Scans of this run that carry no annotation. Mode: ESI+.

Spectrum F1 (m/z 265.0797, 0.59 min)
| n | m/z | Height |
| :-: | :-: | :-: |
| 1 | 220.101 | 4 |
| 2 | 219.117 | 7 |
| 3 | 218.117 | 5 |
| 4 | 206.091 | 5 |
| 5 | 168.065 | 7 |
| 6 | 167.075 | 5 |
| 7 | 166.088 | 10 |
| 8 | 160.075 | 4 |
| 9 | 151.079 | 8 |
| 10 | 150.079 | 100 |
| 11 | 146.059 | 9 |
| 12 | 136.063 | 5 |
| 13 | 131.001 | 6 |
| 14 | 121.086 | 7 |
| 15 | 120.082 | 39 |
| 16 | 103.055 | 4 |
| 17 | 100.078 | 12 |

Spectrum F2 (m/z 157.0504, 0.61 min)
| n | m/z | Height |
| :-: | :-: | :-: |
| 1 | 140.017 | 7 |
| 2 | 113.030 | 100 |
| 3 | 112.022 | 31 |
| 4 | 100.076 | 4 |
| 5 | 98.062 | 9 |
| 6 | 97.030 | 12 |
| 7 | 80.051 | 3 |
| 8 | 70.996 | 6 |

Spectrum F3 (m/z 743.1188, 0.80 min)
| n | m/z | Height |
| :-: | :-: | :-: |
| 1 | 623.031 | 16 |
| 2 | 622.029 | 100 |
| 3 | 540.011 | 7 |
| 4 | 122.098 | 18 |
| 5 | 106.073 | 3 |
| 6 | 105.071 | 26 |

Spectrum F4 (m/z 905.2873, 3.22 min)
| n | m/z | Height |
| :-: | :-: | :-: |
| 1 | 905.280 | 100 |
| 2 | 903.274 | 26 |
| 3 | 887.269 | 5 |
| 4 | 397.182 | 6 |
| 5 | 327.170 | 6 |

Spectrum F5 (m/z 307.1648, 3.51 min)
| n | m/z | Height |
| :-: | :-: | :-: |
| 1 | 290.212 | 11 |
| 2 | 275.073 | 5 |
| 3 | 265.087 | 9 |
| 4 | 247.076 | 100 |
| 5 | 237.091 | 12 |
| 6 | 221.095 | 4 |
| 7 | 219.082 | 14 |
| 8 | 191.086 | 5 |
| 9 | 166.086 | 4 |
| 10 | 164.071 | 20 |
| 11 | 147.045 | 3 |
| 12 | 145.065 | 6 |
| 13 | 138.092 | 10 |
| 14 | 136.077 | 12 |
| 15 | 126.092 | 6 |
| 16 | 123.082 | 5 |
| 17 | 107.050 | 12 |

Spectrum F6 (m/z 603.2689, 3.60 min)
| n | m/z | Height |
| :-: | :-: | :-: |
| 1 | 433.175 | 6 |
| 2 | 417.169 | 5 |
| 3 | 416.167 | 21 |
| 4 | 415.164 | 100 |
| 5 | 281.092 | 4 |
| 6 | 264.085 | 6 |
| 7 | 263.081 | 61 |
| 8 | 246.074 | 4 |
| 9 | 245.070 | 44 |
| 10 | 227.060 | 21 |

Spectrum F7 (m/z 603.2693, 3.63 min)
| n | m/z | Height |
| :-: | :-: | :-: |
| 1 | 601.303 | 4 |
| 2 | 433.179 | 4 |
| 3 | 419.168 | 7 |
| 4 | 417.166 | 5 |
| 5 | 416.167 | 20 |
| 6 | 415.163 | 100 |
| 7 | 413.217 | 5 |
| 8 | 375.144 | 3 |
| 9 | 360.165 | 3 |
| 10 | 325.114 | 3 |
| 11 | 293.144 | 3 |
| 12 | 285.095 | 3 |
| 13 | 281.085 | 5 |
| 14 | 264.082 | 13 |
| 15 | 263.080 | 64 |
| 16 | 246.070 | 6 |
| 17 | 245.070 | 40 |
| 18 | 227.103 | 5 |
| 19 | 227.060 | 29 |
| 20 | 181.117 | 5 |
| 21 | 139.044 | 3 |
| 22 | 124.076 | 7 |

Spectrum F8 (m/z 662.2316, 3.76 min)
| n | m/z | Height |
| :-: | :-: | :-: |
| 1 | 313.108 | 11 |
| 2 | 296.101 | 18 |
| 3 | 295.097 | 100 |
| 4 | 268.106 | 4 |
| 5 | 267.102 | 21 |
| 6 | 249.091 | 3 |

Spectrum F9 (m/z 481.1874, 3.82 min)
| n | m/z | Height |
| :-: | :-: | :-: |
| 1 | 479.265 | 15 |
| 2 | 436.279 | 26 |
| 3 | 428.162 | 32 |
| 4 | 427.153 | 53 |
| 5 | 410.151 | 25 |
| 6 | 409.143 | 41 |
| 7 | 399.160 | 16 |
| 8 | 381.147 | 14 |
| 9 | 281.117 | 12 |
| 10 | 279.104 | 37 |
| 11 | 271.102 | 21 |
| 12 | 253.088 | 30 |
| 13 | 251.111 | 15 |
| 14 | 249.094 | 17 |
| 15 | 238.094 | 12 |
| 16 | 225.093 | 27 |
| 17 | 205.089 | 16 |
| 18 | 187.076 | 100 |
| 19 | 159.079 | 14 |
| 20 | 156.077 | 27 |
| 21 | 145.066 | 37 |
| 22 | 133.064 | 16 |

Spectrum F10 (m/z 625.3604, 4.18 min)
| n | m/z | Height |
| :-: | :-: | :-: |
| 1 | 623.032 | 26 |
| 2 | 622.029 | 100 |
| 3 | 594.337 | 4 |
| 4 | 593.333 | 9 |
| 5 | 558.018 | 5 |
| 6 | 540.007 | 13 |
| 7 | 477.989 | 5 |
| 8 | 475.994 | 3 |
| 9 | 469.253 | 4 |
| 10 | 468.251 | 12 |
| 11 | 393.971 | 3 |
| 12 | 344.173 | 5 |

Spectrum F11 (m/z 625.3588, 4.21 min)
| n | m/z | Height |
| :-: | :-: | :-: |
| 1 | 623.032 | 25 |
| 2 | 622.029 | 100 |
| 3 | 593.333 | 5 |
| 4 | 558.017 | 4 |
| 5 | 540.007 | 12 |
| 6 | 477.991 | 5 |
| 7 | 468.249 | 6 |
| 8 | 393.971 | 3 |

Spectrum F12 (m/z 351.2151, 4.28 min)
| n | m/z | Height |
| :-: | :-: | :-: |
| 1 | 351.214 | 100 |
| 2 | 349.193 | 18 |
| 3 | 335.275 | 6 |
| 4 | 334.199 | 8 |
| 5 | 331.219 | 7 |
| 6 | 329.127 | 6 |
| 7 | 160.116 | 5 |
| 8 | 159.117 | 10 |
| 9 | 153.101 | 8 |
| 10 | 151.074 | 6 |
| 11 | 150.094 | 9 |
| 12 | 147.087 | 5 |
| 13 | 137.097 | 8 |
| 14 | 135.081 | 6 |
| 15 | 123.082 | 7 |
| 16 | 121.099 | 5 |
| 17 | 119.087 | 8 |
| 18 | 114.067 | 8 |
| 19 | 107.086 | 12 |
| 20 | 97.066 | 7 |
| 21 | 81.072 | 8 |
| 22 | 79.056 | 7 |

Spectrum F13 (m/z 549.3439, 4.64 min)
| n | m/z | Height |
| :-: | :-: | :-: |
| 1 | 549.344 | 29 |
| 2 | 426.272 | 8 |
| 3 | 425.268 | 20 |
| 4 | 424.259 | 12 |
| 5 | 301.187 | 21 |
| 6 | 300.184 | 100 |
| 7 | 299.176 | 46 |

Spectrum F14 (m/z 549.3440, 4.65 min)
| n | m/z | Height |
| :-: | :-: | :-: |
| 1 | 549.344 | 31 |
| 2 | 426.271 | 9 |
| 3 | 425.267 | 22 |
| 4 | 424.262 | 13 |
| 5 | 301.187 | 24 |
| 6 | 300.184 | 100 |
| 7 | 299.176 | 46 |

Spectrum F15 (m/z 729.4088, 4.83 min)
| n | m/z | Height |
| :-: | :-: | :-: |
| 1 | 729.418 | 4 |
| 2 | 727.427 | 7 |
| 3 | 726.432 | 7 |
| 4 | 517.266 | 5 |
| 5 | 501.260 | 6 |
| 6 | 500.260 | 32 |
| 7 | 499.259 | 100 |
| 8 | 497.272 | 4 |
| 9 | 446.252 | 4 |
| 10 | 384.284 | 4 |
| 11 | 383.270 | 6 |
| 12 | 381.261 | 8 |
| 13 | 369.264 | 4 |
| 14 | 369.193 | 4 |
| 15 | 367.245 | 7 |
| 16 | 351.217 | 4 |
| 17 | 313.156 | 4 |
| 18 | 306.132 | 10 |
| 19 | 305.127 | 47 |
| 20 | 287.114 | 17 |
| 21 | 269.110 | 16 |
| 22 | 265.159 | 4 |

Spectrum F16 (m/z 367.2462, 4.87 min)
| n | m/z | Height |
| :-: | :-: | :-: |
| 1 | 367.247 | 100 |
| 2 | 365.278 | 9 |
| 3 | 365.194 | 12 |
| 4 | 352.246 | 13 |
| 5 | 347.198 | 7 |
| 6 | 275.201 | 13 |
| 7 | 269.103 | 5 |
| 8 | 237.112 | 7 |
| 9 | 220.102 | 5 |
| 10 | 209.132 | 7 |
| 11 | 179.071 | 6 |
| 12 | 171.120 | 6 |
| 13 | 163.085 | 7 |
| 14 | 147.120 | 7 |
| 15 | 143.085 | 6 |
| 16 | 133.099 | 9 |
| 17 | 123.081 | 6 |
| 18 | 123.044 | 8 |
| 19 | 121.104 | 6 |
| 20 | 119.086 | 11 |
| 21 | 105.071 | 7 |
| 22 | 97.067 | 6 |

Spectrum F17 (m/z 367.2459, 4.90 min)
| n | m/z | Height |
| :-: | :-: | :-: |
| 1 | 367.247 | 100 |
| 2 | 279.162 | 7 |
| 3 | 275.198 | 7 |
| 4 | 260.085 | 5 |
| 5 | 203.143 | 5 |
| 6 | 183.114 | 5 |
| 7 | 161.133 | 8 |
| 8 | 161.097 | 5 |
| 9 | 153.098 | 5 |
| 10 | 151.077 | 7 |
| 11 | 147.117 | 8 |
| 12 | 131.088 | 8 |
| 13 | 122.064 | 5 |
| 14 | 119.091 | 4 |
| 15 | 109.105 | 6 |
| 16 | 107.086 | 6 |
| 17 | 81.071 | 5 |

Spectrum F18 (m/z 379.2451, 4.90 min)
| n | m/z | Height |
| :-: | :-: | :-: |
| 1 | 379.246 | 100 |
| 2 | 377.226 | 5 |
| 3 | 363.253 | 6 |
| 4 | 362.272 | 8 |
| 5 | 361.288 | 4 |
| 6 | 357.154 | 3 |
| 7 | 344.262 | 3 |
| 8 | 195.104 | 3 |
| 9 | 189.089 | 3 |
| 10 | 187.111 | 5 |
| 11 | 185.134 | 4 |
| 12 | 165.127 | 3 |
| 13 | 159.115 | 3 |
| 14 | 136.076 | 4 |
| 15 | 133.100 | 4 |
| 16 | 124.121 | 3 |
| 17 | 121.067 | 3 |
| 18 | 119.084 | 3 |
| 19 | 107.085 | 5 |
| 20 | 105.071 | 4 |
| 21 | 95.087 | 3 |
| 22 | 81.071 | 3 |

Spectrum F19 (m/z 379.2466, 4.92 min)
| n | m/z | Height |
| :-: | :-: | :-: |
| 1 | 379.246 | 100 |
| 2 | 377.228 | 20 |
| 3 | 363.249 | 22 |
| 4 | 362.272 | 8 |
| 5 | 361.238 | 9 |
| 6 | 225.131 | 7 |
| 7 | 219.122 | 8 |
| 8 | 191.146 | 9 |
| 9 | 177.091 | 8 |
| 10 | 167.090 | 7 |
| 11 | 165.129 | 7 |
| 12 | 161.056 | 8 |
| 13 | 152.072 | 8 |
| 14 | 149.097 | 8 |
| 15 | 148.112 | 7 |
| 16 | 147.117 | 14 |
| 17 | 145.103 | 10 |
| 18 | 123.081 | 9 |
| 19 | 122.105 | 7 |
| 20 | 121.100 | 7 |
| 21 | 111.042 | 7 |
| 22 | 107.087 | 16 |

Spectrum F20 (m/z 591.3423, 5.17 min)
| n | m/z | Height |
| :-: | :-: | :-: |
| 1 | 591.345 | 68 |
| 2 | 589.376 | 28 |
| 3 | 589.267 | 8 |
| 4 | 589.205 | 7 |
| 5 | 588.404 | 11 |
| 6 | 471.276 | 5 |
| 7 | 470.267 | 7 |
| 8 | 405.280 | 33 |
| 9 | 404.281 | 100 |
| 10 | 386.268 | 16 |
| 11 | 345.175 | 5 |
| 12 | 339.161 | 5 |
| 13 | 329.066 | 5 |
| 14 | 287.101 | 5 |
| 15 | 230.140 | 5 |
| 16 | 188.072 | 25 |
| 17 | 185.135 | 7 |
| 18 | 161.096 | 5 |
| 19 | 157.100 | 5 |
| 20 | 149.131 | 5 |
| 21 | 146.058 | 8 |
| 22 | 109.065 | 5 |

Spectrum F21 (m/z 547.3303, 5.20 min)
| n | m/z | Height |
| :-: | :-: | :-: |
| 1 | 547.330 | 27 |
| 2 | 545.345 | 33 |
| 3 | 544.359 | 22 |
| 4 | 534.326 | 22 |
| 5 | 531.326 | 9 |
| 6 | 516.324 | 8 |
| 7 | 423.250 | 24 |
| 8 | 422.245 | 100 |
| 9 | 383.241 | 7 |
| 10 | 369.142 | 6 |
| 11 | 355.130 | 5 |
| 12 | 291.190 | 5 |
| 13 | 279.120 | 5 |
| 14 | 255.150 | 35 |
| 15 | 167.109 | 6 |
| 16 | 155.072 | 6 |
| 17 | 148.076 | 7 |
| 18 | 137.057 | 7 |
| 19 | 123.044 | 5 |
| 20 | 113.058 | 5 |
| 21 | 111.080 | 6 |
| 22 | 96.049 | 6 |

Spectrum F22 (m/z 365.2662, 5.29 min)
| n | m/z | Height |
| :-: | :-: | :-: |
| 1 | 365.267 | 100 |
| 2 | 363.303 | 7 |
| 3 | 363.254 | 12 |
| 4 | 348.263 | 4 |
| 5 | 175.112 | 6 |
| 6 | 167.071 | 4 |
| 7 | 161.101 | 5 |
| 8 | 153.128 | 5 |
| 9 | 143.103 | 5 |
| 10 | 117.075 | 5 |
| 11 | 107.087 | 7 |

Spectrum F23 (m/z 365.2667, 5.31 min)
| n | m/z | Height |
| :-: | :-: | :-: |
| 1 | 365.267 | 100 |
| 2 | 363.296 | 9 |
| 3 | 363.248 | 6 |
| 4 | 363.220 | 5 |
| 5 | 347.258 | 5 |
| 6 | 303.201 | 5 |
| 7 | 207.086 | 5 |
| 8 | 187.149 | 10 |
| 9 | 175.116 | 5 |
| 10 | 167.070 | 7 |
| 11 | 160.111 | 5 |
| 12 | 151.116 | 5 |
| 13 | 151.079 | 5 |
| 14 | 145.104 | 6 |
| 15 | 123.119 | 9 |
| 16 | 123.080 | 8 |
| 17 | 109.101 | 6 |
| 18 | 107.088 | 6 |
| 19 | 95.088 | 6 |

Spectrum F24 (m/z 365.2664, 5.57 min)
| n | m/z | Height |
| :-: | :-: | :-: |
| 1 | 365.266 | 100 |
| 2 | 363.303 | 15 |
| 3 | 363.252 | 77 |
| 4 | 362.304 | 3 |
| 5 | 280.235 | 7 |
| 6 | 177.090 | 5 |
| 7 | 165.050 | 4 |
| 8 | 145.103 | 4 |
| 9 | 119.089 | 4 |
| 10 | 110.072 | 9 |
| 11 | 107.086 | 5 |

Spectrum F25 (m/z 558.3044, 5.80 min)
| n | m/z | Height |
| :-: | :-: | :-: |
| 1 | 556.370 | 5 |
| 2 | 556.272 | 4 |
| 3 | 555.353 | 6 |
| 4 | 555.278 | 8 |
| 5 | 504.266 | 13 |
| 6 | 487.264 | 5 |
| 7 | 486.259 | 12 |
| 8 | 294.075 | 10 |
| 9 | 286.248 | 12 |
| 10 | 285.245 | 100 |
| 11 | 221.116 | 4 |
| 12 | 220.036 | 13 |
| 13 | 195.099 | 5 |
| 14 | 179.108 | 5 |
| 15 | 176.092 | 16 |
| 16 | 163.073 | 4 |
| 17 | 158.082 | 46 |
| 18 | 155.009 | 4 |
| 19 | 140.071 | 13 |
| 20 | 122.061 | 13 |
| 21 | 98.065 | 4 |
| 22 | 97.066 | 5 |

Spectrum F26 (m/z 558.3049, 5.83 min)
| n | m/z | Height |
| :-: | :-: | :-: |
| 1 | 558.298 | 6 |
| 2 | 556.375 | 6 |
| 3 | 556.323 | 8 |
| 4 | 556.275 | 10 |
| 5 | 555.363 | 14 |
| 6 | 555.314 | 12 |
| 7 | 555.266 | 12 |
| 8 | 299.266 | 6 |
| 9 | 294.077 | 9 |
| 10 | 286.244 | 22 |
| 11 | 285.242 | 100 |
| 12 | 237.111 | 10 |
| 13 | 220.036 | 11 |
| 14 | 197.079 | 7 |
| 15 | 181.090 | 8 |
| 16 | 177.093 | 8 |
| 17 | 176.092 | 30 |
| 18 | 173.098 | 6 |
| 19 | 158.082 | 30 |
| 20 | 140.068 | 8 |
| 21 | 122.059 | 22 |
| 22 | 109.101 | 6 |

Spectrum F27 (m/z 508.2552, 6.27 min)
| n | m/z | Height |
| :-: | :-: | :-: |
| 1 | 508.254 | 5 |
| 2 | 506.362 | 5 |
| 3 | 505.305 | 4 |
| 4 | 477.256 | 16 |
| 5 | 476.757 | 55 |
| 6 | 476.253 | 100 |
| 7 | 462.754 | 6 |
| 8 | 462.258 | 7 |
| 9 | 448.222 | 9 |
| 10 | 441.714 | 5 |
| 11 | 420.737 | 4 |
| 12 | 420.223 | 4 |
| 13 | 391.703 | 5 |
| 14 | 387.214 | 4 |
| 15 | 335.143 | 4 |
| 16 | 332.181 | 4 |
| 17 | 257.191 | 6 |
| 18 | 246.992 | 4 |
| 19 | 197.129 | 4 |
| 20 | 195.103 | 4 |
| 21 | 171.149 | 5 |
| 22 | 107.086 | 4 |

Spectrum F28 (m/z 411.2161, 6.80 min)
| n | m/z | Height |
| :-: | :-: | :-: |
| 1 | 411.215 | 100 |
| 2 | 409.310 | 7 |
| 3 | 409.271 | 7 |
| 4 | 409.226 | 7 |
| 5 | 309.172 | 7 |
| 6 | 237.109 | 17 |
| 7 | 223.097 | 14 |
| 8 | 197.131 | 7 |
| 9 | 179.104 | 8 |
| 10 | 175.146 | 8 |
| 11 | 159.119 | 6 |
| 12 | 155.082 | 6 |
| 13 | 145.102 | 6 |
| 14 | 143.089 | 7 |
| 15 | 133.107 | 7 |
| 16 | 123.117 | 13 |
| 17 | 123.080 | 10 |
| 18 | 121.100 | 10 |
| 19 | 109.101 | 10 |
| 20 | 107.087 | 7 |
| 21 | 95.083 | 8 |
| 22 | 81.073 | 7 |

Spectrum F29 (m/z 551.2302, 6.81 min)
| n | m/z | Height |
| :-: | :-: | :-: |
| 1 | 551.231 | 100 |
| 2 | 549.454 | 3 |
| 3 | 549.373 | 6 |
| 4 | 549.300 | 4 |
| 5 | 548.795 | 5 |
| 6 | 548.472 | 2 |
| 7 | 548.373 | 2 |
| 8 | 524.266 | 4 |
| 9 | 524.234 | 2 |
| 10 | 523.254 | 4 |
| 11 | 521.247 | 3 |
| 12 | 507.239 | 4 |
| 13 | 492.206 | 4 |
| 14 | 479.243 | 4 |
| 15 | 319.226 | 3 |
| 16 | 311.176 | 3 |
| 17 | 267.114 | 2 |
| 18 | 221.115 | 3 |
| 19 | 185.130 | 3 |
| 20 | 177.085 | 3 |
| 21 | 130.065 | 2 |
| 22 | 123.042 | 2 |

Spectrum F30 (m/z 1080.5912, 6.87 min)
| n | m/z | Height |
| :-: | :-: | :-: |
| 1 | 1080.594 | 100 |
| 2 | 411.211 | 3 |

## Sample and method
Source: Ceratotherium simum simum
Instrument: maXis
Preparation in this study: Serum extracted with methanol; C18 reversed-phase UHPLC on Bruker maXis Q-TOF, positive mode LC-MS/MS.
Extract: methanol
Material: serum
Data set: SD Zoo - Rhino serum - 2020
